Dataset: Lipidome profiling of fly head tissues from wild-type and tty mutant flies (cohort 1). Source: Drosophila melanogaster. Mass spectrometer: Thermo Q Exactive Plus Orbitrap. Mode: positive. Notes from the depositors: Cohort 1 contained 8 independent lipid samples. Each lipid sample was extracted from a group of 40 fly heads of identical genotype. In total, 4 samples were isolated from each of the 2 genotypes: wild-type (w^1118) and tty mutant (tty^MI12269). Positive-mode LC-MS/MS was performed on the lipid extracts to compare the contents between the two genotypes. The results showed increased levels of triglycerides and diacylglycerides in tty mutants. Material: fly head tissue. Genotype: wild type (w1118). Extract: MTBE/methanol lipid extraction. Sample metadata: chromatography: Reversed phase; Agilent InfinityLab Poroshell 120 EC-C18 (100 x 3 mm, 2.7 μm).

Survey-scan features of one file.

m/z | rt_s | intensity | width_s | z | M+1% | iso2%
642.567 | 890 | 7.5e5 | 11 | 1 | 38 | -
338.342 | 892 | 9.0e5 | 74 | - | - | -
692.583 | 892 | 8.4e5 | 11 | - | - | -
680.583 | 894 | 2.8e6 | 11 | 1 | 48 | 5
850.535 | 894 | 1.4e6 | 10 | 1 | 69 | 23
668.583 | 896 | 2.5e6 | 10 | 1 | 46 | 10
657.586 | 897 | 5.3e6 | 10 | - | - | -
684.615 | 897 | 6.5e5 | 5 | 1 | 56 | 11
726.661 | 897 | 6.1e5 | 10 | 1 | 46 | 15
656.583 | 898 | 1.2e7 | 10 | - | - | -
658.589 | 898 | 1.3e6 | 10 | - | - | -
707.601 | 899 | 9.4e5 | 10 | 1 | 25 | -
706.598 | 901 | 1.7e6 | 10 | - | - | -
740.677 | 901 | 6.2e5 | 12 | 1 | 46 | -
642.604 | 901 | 7.2e5 | 9 | 1 | 43 | 12
710.630 | 903 | 8.4e5 | 7 | - | - | -
694.598 | 903 | 3.2e6 | 12 | 1 | 46 | -
682.598 | 904 | 2.4e7 | 10 | 1 | 46 | 11
766.692 | 904 | 1.1e6 | 18 | 1 | 55 | 16
670.599 | 904 | 3.4e6 | 10 | 1 | 46 | 10
752.676 | 904 | 1.0e6 | 10 | 1 | 50 | -
708.614 | 908 | 2.2e7 | 10 | 1 | 50 | 11
720.614 | 908 | 1.9e6 | 11 | 1 | 47 | -
814.671 | 908 | 1.3e6 | 10 | 1 | 64 | 19
954.597 | 908 | 1.1e6 | 9 | 1 | 83 | 33
778.692 | 908 | 8.1e5 | 11 | 1 | 57 | -
792.708 | 909 | 1.0e6 | 18 | 1 | 53 | 15
696.614 | 910 | 9.3e6 | 9 | 1 | 48 | 10
712.645 | 910 | 1.5e6 | 3 | 1 | 56 | 19
736.635 | 911 | 7.9e5 | 4 | 1 | 15 | -
744.592 | 911 | 1.4e6 | 9 | 1 | 55 | 16
684.614 | 912 | 6.4e7 | 9 | 1 | 46 | 11
754.692 | 912 | 3.4e6 | 10 | 1 | 52 | 14
689.570 | 912 | 9.7e5 | 9 | 1 | 50 | -
734.629 | 913 | 8.6e6 | 10 | 1 | 50 | -
722.629 | 913 | 7.4e6 | 13 | 1 | 51 | 11
768.707 | 913 | 4.2e6 | 12 | 1 | 53 | 14
439.378 | 913 | 1.0e6 | 10 | 1 | 27 | -
738.660 | 915 | 1.5e6 | 5 | - | - | -
710.629 | 917 | 8.7e7 | 10 | 1 | 49 | 12
